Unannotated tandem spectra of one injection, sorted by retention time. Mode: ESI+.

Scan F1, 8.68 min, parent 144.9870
119.973: 2
121.970: 100
122.972: 3
123.969: 4
131.964: 12
143.087: 3
144.986: 25

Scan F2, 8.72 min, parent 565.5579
104.108: 12
166.967: 7
184.079: 7
226.872: 7
226.954: 10
252.272: 15
264.264: 11
270.232: 7
282.282: 92
283.277: 13
299.310: 11
300.291: 100
301.291: 13
310.311: 29
311.316: 14
312.323: 16
352.806: 15
565.565: 29

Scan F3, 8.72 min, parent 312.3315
82.947: 34
83.093: 39
141.097: 39
176.030: 31
184.900: 100
203.129: 26
244.842: 66
248.241: 32
296.297: 27
297.173: 50
310.313: 90

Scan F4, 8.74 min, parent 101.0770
88.010: 4
98.013: 5
101.075: 100

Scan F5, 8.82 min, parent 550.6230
90.987: 4
162.922: 3
184.887: 3
200.121: 4
216.926: 4
282.285: 5
298.346: 13
313.323: 4
314.297: 3
362.813: 3
367.799: 3
369.206: 4
411.288: 3
449.745: 3
451.475: 3
479.390: 4
547.342: 3
550.630: 100

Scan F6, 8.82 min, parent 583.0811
99.044: 33
140.955: 33
182.898: 63
185.945: 33
186.123: 33
190.905: 100
215.148: 40
221.175: 35
244.171: 41
247.837: 34
248.161: 51
248.867: 31
252.873: 31
313.284: 35
314.296: 30
336.773: 30
390.248: 30
581.532: 54

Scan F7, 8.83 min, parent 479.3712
90.984: 6
133.085: 5
140.905: 5
223.085: 6
252.887: 7
272.976: 7
276.990: 5
284.818: 5
307.848: 7
308.296: 9
319.046: 6
344.953: 5
348.792: 6
434.882: 6
468.835: 7
476.408: 9
477.252: 8
479.370: 100

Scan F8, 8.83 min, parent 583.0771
126.135: 36
175.134: 45
184.893: 48
186.133: 100
207.907: 59
211.039: 32
252.881: 47
273.191: 53
278.290: 36
297.294: 47
329.049: 40
374.312: 45
377.248: 33
388.821: 40
412.841: 35
436.745: 33
445.426: 59
448.821: 33

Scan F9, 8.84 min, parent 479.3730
91.061: 8
101.076: 7
111.118: 6
119.122: 5
140.073: 5
162.912: 5
206.129: 6
208.867: 5
216.931: 5
218.027: 5
256.261: 7
310.315: 5
396.969: 5
410.765: 5
462.337: 5
468.855: 5
477.855: 5
479.371: 100

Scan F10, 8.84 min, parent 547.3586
104.117: 22
141.075: 19
184.893: 27
200.119: 17
244.097: 15
280.888: 16
284.818: 14
298.336: 23
399.061: 22
403.283: 18
479.369: 100
479.414: 19
480.369: 46
481.359: 14
491.681: 16
503.349: 14
545.255: 19
545.365: 16

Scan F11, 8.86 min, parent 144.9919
117.960: 2
117.993: 3
121.942: 3
121.970: 100
122.971: 6
123.969: 9
131.965: 12

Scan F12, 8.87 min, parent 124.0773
82.070: 63
83.065: 100
84.048: 42
84.084: 37
107.066: 58

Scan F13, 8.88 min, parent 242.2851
85.107: 22
157.976: 4
242.287: 100

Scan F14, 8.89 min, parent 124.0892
83.064: 1
124.091: 100

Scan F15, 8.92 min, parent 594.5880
95.088: 9
184.084: 13
184.892: 18
236.239: 22
252.263: 11
252.880: 13
264.270: 100
265.273: 16
275.203: 8
282.278: 36
283.279: 8
296.334: 12
300.292: 37
301.301: 15
340.357: 9
576.571: 45
577.571: 20
592.466: 26

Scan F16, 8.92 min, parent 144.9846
86.069: 3
121.970: 100
122.974: 3
123.970: 7
131.965: 16
144.985: 37

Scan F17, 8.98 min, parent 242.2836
184.891: 6
195.978: 6
238.884: 4
242.287: 100

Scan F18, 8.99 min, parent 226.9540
90.960: 6
90.981: 100
94.069: 6
107.974: 7
117.986: 12
151.154: 6
158.965: 38
161.969: 8
163.964: 6
179.959: 8
184.979: 5

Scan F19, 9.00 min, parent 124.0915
83.064: 3
116.975: 1
124.091: 100

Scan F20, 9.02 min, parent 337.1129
156.141: 55
174.988: 33
179.075: 58
222.983: 26
236.240: 68
272.239: 23
335.097: 36
335.181: 100

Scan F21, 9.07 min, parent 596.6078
90.986: 21
158.964: 21
190.904: 17
200.953: 17
226.953: 22
264.273: 59
271.289: 20
282.280: 67
283.288: 34
298.282: 21
300.288: 100
301.293: 50
310.311: 47
341.370: 20
465.233: 23
482.763: 19
594.495: 30
594.596: 44

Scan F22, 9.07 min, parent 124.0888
83.067: 2
115.968: 1
121.973: 1
124.091: 100

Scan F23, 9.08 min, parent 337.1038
82.950: 4
132.991: 6
135.004: 4
212.238: 4
231.154: 8
268.264: 6
276.123: 6
277.220: 3
296.019: 7
296.981: 5
335.190: 4
335.219: 3
337.106: 100

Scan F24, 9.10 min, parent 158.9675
90.982: 100
114.061: 6
117.962: 11
158.968: 4

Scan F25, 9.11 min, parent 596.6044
97.106: 6
179.192: 6
226.956: 10
252.271: 10
264.274: 6
265.275: 9
270.282: 12
281.260: 8
282.277: 40
283.282: 15
300.292: 35
301.296: 20
310.318: 16
311.189: 6
328.322: 17
564.734: 6
594.585: 12
596.600: 100

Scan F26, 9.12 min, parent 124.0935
92.954: 1
115.971: 1
116.978: 2
124.091: 100

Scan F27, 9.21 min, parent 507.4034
236.238: 76
249.185: 7
252.271: 9
254.253: 12
256.257: 7
264.271: 98
265.273: 12
282.277: 15
300.300: 7
341.132: 7
346.782: 8
458.292: 12
465.245: 7
474.469: 12
492.478: 100
504.825: 12
505.308: 17
507.404: 95

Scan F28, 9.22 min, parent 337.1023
184.891: 8
200.865: 10
318.245: 5
337.104: 100

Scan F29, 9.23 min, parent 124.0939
83.065: 4
107.055: 1
124.091: 100

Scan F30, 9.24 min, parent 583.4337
150.129: 4
184.891: 10
190.903: 4
254.278: 5
264.267: 4
320.854: 5
351.007: 5
351.362: 9
373.365: 4
444.975: 5
448.797: 5
465.400: 5
522.009: 6
559.868: 9
565.551: 5
580.468: 5
581.267: 8
583.432: 100

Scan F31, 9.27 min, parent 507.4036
86.103: 3
107.975: 2
124.039: 3
127.115: 2
146.981: 2
217.135: 2
256.252: 2
257.211: 2
272.986: 2
307.221: 2
344.798: 3
359.241: 2
380.928: 2
460.082: 2
465.899: 2
477.421: 2
505.337: 6
507.400: 100

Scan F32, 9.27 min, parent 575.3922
90.982: 17
146.916: 3
200.956: 5
226.954: 3
268.940: 3
286.247: 5
337.927: 3
425.148: 3
436.959: 3
479.373: 3
507.403: 100
508.408: 41
508.959: 3
509.368: 4
509.405: 8
557.408: 4
571.473: 4
573.417: 6

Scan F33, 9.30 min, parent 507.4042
80.954: 7
107.973: 6
109.107: 6
149.133: 6
155.145: 7
164.888: 8
170.032: 7
192.996: 7
242.249: 6
256.269: 7
284.818: 7
340.934: 6
473.345: 7
504.327: 8
505.329: 9
505.359: 12
505.451: 6
507.402: 100

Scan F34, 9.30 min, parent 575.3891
90.981: 18
200.933: 6
200.960: 12
271.009: 6
301.213: 7
473.012: 10
490.437: 7
507.326: 9
507.402: 100
507.461: 6
508.403: 36
509.405: 10
535.004: 6
546.541: 8
567.381: 8
573.242: 10
573.361: 9
573.406: 6

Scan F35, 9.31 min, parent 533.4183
90.980: 10
143.113: 6
150.141: 5
158.973: 10
159.126: 5
226.956: 42
233.079: 5
264.260: 5
268.231: 6
303.213: 5
390.288: 5
417.956: 10
444.375: 11
445.387: 6
471.801: 5
530.343: 6
531.388: 44
533.417: 100

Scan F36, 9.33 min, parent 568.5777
83.093: 10
97.106: 8
226.947: 6
252.269: 7
254.283: 7
264.271: 6
267.290: 6
270.284: 24
282.278: 86
283.289: 10
298.280: 6
300.291: 100
301.297: 39
310.309: 11
311.313: 7
312.326: 21
565.581: 7
566.573: 11

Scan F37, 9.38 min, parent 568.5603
135.121: 3
240.270: 2
264.280: 2
270.280: 3
271.288: 2
282.280: 28
283.285: 4
299.311: 3
300.290: 42
301.298: 9
310.311: 4
312.323: 5
313.328: 6
434.290: 2
550.538: 2
551.039: 3
566.544: 4
568.566: 100

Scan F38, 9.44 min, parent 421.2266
90.978: 6
145.019: 6
146.989: 16
156.989: 5
216.104: 7
253.061: 11
256.265: 8
287.058: 7
303.152: 8
321.149: 15
351.068: 7
353.795: 6
397.991: 7
405.165: 9
419.197: 11
421.233: 100

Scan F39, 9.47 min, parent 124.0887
83.067: 1
84.052: 1
84.086: 1
124.091: 100

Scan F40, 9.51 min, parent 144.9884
121.970: 100
123.971: 5
131.965: 11
144.986: 27

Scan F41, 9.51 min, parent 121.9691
121.080: 4
121.970: 100
122.093: 4

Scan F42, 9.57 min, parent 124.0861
83.065: 81
97.079: 49
107.068: 59
115.968: 100

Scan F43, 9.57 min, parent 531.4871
121.108: 5
123.043: 4
139.087: 12
158.959: 6
194.045: 5
211.083: 4
225.767: 6
226.952: 18
265.251: 4
266.119: 5
324.992: 4
354.770: 4
362.923: 5
452.973: 7
482.229: 10
514.462: 4
529.338: 4
531.488: 100

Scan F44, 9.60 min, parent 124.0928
83.065: 3
84.071: 1
97.068: 1
103.107: 1
107.063: 1
108.079: 1
124.091: 100

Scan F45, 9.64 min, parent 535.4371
123.090: 7
179.027: 9
279.168: 9
299.294: 9
300.285: 7
327.965: 9
339.052: 7
367.143: 10
453.966: 9
516.548: 11
519.438: 8
532.384: 12
532.490: 13
532.563: 7
532.826: 7
533.288: 11
533.358: 10
535.436: 100

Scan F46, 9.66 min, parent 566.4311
90.980: 7
121.105: 11
226.958: 14
252.274: 11
254.285: 9
264.271: 9
265.276: 7
270.285: 17
282.286: 62
283.290: 23
300.291: 100
301.294: 19
310.309: 12
312.324: 12
328.323: 7
505.205: 7
550.545: 10
566.439: 10

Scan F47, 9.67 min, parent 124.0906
83.062: 2
105.116: 1
107.067: 2
116.981: 1
121.963: 1
124.091: 100

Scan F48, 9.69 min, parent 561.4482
91.058: 9
104.971: 9
139.148: 6
166.101: 6
226.952: 10
326.873: 6
346.785: 6
477.988: 8
484.898: 14
485.354: 6
515.301: 6
515.352: 10
528.701: 9
559.260: 6
559.381: 57
559.514: 69
559.861: 12
561.456: 100

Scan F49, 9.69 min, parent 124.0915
83.066: 6
84.052: 1
124.091: 100

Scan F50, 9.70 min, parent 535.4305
79.062: 6
160.827: 6
162.999: 6
225.085: 5
226.956: 9
236.230: 6
264.270: 27
265.275: 8
282.297: 9
283.291: 5
336.802: 6
520.456: 6
520.511: 20
521.510: 17
521.885: 5
532.311: 5
533.346: 8
535.433: 100

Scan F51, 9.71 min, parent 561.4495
117.985: 10
121.068: 12
132.989: 13
158.964: 16
226.957: 12
263.246: 10
390.983: 10
457.280: 11
472.737: 9
499.440: 10
515.324: 12
558.169: 10
559.305: 10
559.371: 33
559.475: 10
559.519: 100
559.865: 12
561.457: 36

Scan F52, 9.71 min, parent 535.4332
90.982: 4
129.066: 6
247.143: 4
252.271: 9
264.247: 10
264.275: 42
265.275: 8
282.282: 8
365.376: 5
365.875: 4
451.010: 4
489.809: 5
502.499: 16
520.512: 34
521.501: 4
532.502: 8
533.293: 4
535.434: 100

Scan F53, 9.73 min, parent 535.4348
85.106: 3
236.243: 4
245.102: 4
252.271: 17
253.268: 6
256.264: 4
264.271: 100
265.277: 13
282.278: 16
284.310: 3
313.282: 8
390.477: 4
491.502: 3
520.431: 4
520.510: 65
521.520: 9
533.384: 3
535.434: 96

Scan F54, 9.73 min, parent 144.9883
121.970: 100
123.964: 2
131.965: 11
144.986: 21

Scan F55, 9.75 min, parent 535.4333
236.244: 2
247.236: 2
252.272: 12
264.271: 100
265.277: 7
282.281: 17
283.284: 3
490.502: 2
502.502: 7
520.507: 42
521.502: 7
535.436: 42

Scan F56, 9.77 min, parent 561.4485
83.090: 2
135.084: 1
191.183: 2
221.067: 2
226.949: 3
241.111: 2
285.252: 2
426.418: 2
461.085: 2
461.302: 2
473.275: 2
513.374: 2
515.321: 2
546.518: 2
559.292: 3
559.381: 8
559.515: 11
561.448: 100

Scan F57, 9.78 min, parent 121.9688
96.067: 6
98.952: 5
108.106: 12
121.969: 100

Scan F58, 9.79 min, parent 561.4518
135.978: 5
158.969: 13
163.006: 5
210.119: 4
226.954: 16
263.256: 4
264.270: 20
478.975: 5
499.596: 5
515.296: 4
546.529: 17
547.492: 6
547.530: 5
558.528: 4
559.327: 4
559.373: 21
559.517: 49
561.451: 100

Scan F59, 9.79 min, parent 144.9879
103.962: 3
121.970: 100
123.968: 4
131.965: 11
144.985: 18

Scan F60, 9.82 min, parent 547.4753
83.089: 16
95.089: 15
149.140: 17
165.134: 18
208.206: 16
262.256: 17
282.282: 11
298.351: 66
473.433: 18
484.381: 13
509.312: 16
509.401: 13
529.321: 14
544.399: 12
544.507: 14
545.365: 26
545.399: 23
547.478: 100

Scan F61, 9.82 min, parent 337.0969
121.065: 59
141.166: 62
151.103: 50
179.092: 62
221.108: 56
255.137: 59
320.144: 53
335.214: 100

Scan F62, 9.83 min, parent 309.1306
105.034: 5
122.088: 8
161.138: 7
169.133: 8
172.090: 8
173.055: 5
188.988: 5
237.107: 5
251.196: 6
261.141: 6
268.301: 10
288.107: 5
307.138: 7
307.185: 15
309.131: 100

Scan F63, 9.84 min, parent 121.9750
98.954: 100
106.070: 86

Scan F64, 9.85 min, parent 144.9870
121.970: 100
131.966: 10
144.985: 25

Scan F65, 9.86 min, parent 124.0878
83.067: 5
107.057: 1
115.968: 1
124.091: 100

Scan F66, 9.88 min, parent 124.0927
83.066: 2
105.955: 1
107.064: 1
124.091: 100

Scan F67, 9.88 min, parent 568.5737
226.957: 6
252.277: 6
264.272: 3
268.963: 2
270.276: 9
271.288: 3
282.280: 25
283.281: 3
294.945: 3
300.291: 43
301.289: 4
312.331: 8
328.327: 3
439.222: 3
507.231: 3
565.566: 3
566.548: 3
568.568: 100

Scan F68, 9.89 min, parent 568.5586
221.054: 5
226.949: 6
247.248: 4
264.271: 8
265.242: 5
270.282: 7
280.302: 5
282.280: 62
283.296: 13
300.290: 100
301.294: 26
310.294: 6
312.328: 11
355.290: 5
565.349: 6
565.568: 10
566.558: 9
566.635: 7

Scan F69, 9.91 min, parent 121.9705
96.083: 13
105.074: 14
121.972: 100

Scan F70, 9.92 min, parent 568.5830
81.037: 5
252.278: 5
264.267: 13
265.250: 6
282.279: 59
283.278: 12
298.276: 7
300.249: 5
300.291: 100
301.296: 35
312.328: 18
313.252: 6
313.282: 6
313.331: 9
328.321: 8
414.416: 5
551.564: 7
566.535: 5

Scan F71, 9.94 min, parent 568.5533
81.082: 4
163.147: 5
228.241: 4
254.283: 6
268.302: 5
270.283: 6
282.232: 7
282.283: 58
283.284: 14
283.310: 5
300.232: 7
300.291: 100
301.292: 24
312.325: 18
313.277: 6
337.151: 4
446.129: 5
566.534: 7

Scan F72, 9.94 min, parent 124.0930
83.063: 2
118.044: 1
124.091: 100

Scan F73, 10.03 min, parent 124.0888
109.792: 2
124.091: 100

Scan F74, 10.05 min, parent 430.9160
90.983: 20
130.033: 8
148.015: 5
158.023: 5
158.967: 20
180.984: 5
226.952: 100
227.951: 5
295.151: 5
298.979: 6
362.919: 5
365.019: 7
365.127: 7
382.992: 7
410.243: 6
428.298: 8
429.256: 19
429.299: 17

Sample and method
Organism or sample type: Homo sapiens
MS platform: impact
Preparation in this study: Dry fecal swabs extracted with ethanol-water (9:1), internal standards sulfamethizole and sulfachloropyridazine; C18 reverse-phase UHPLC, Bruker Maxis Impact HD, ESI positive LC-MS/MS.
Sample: material: feces; clinical group: healthy; time: day 18; extract: ethanol-water (9:1); method: C18 reverse phase, ESI positive, Maxis Impact HD
Study: Malawi Legume Study
Repository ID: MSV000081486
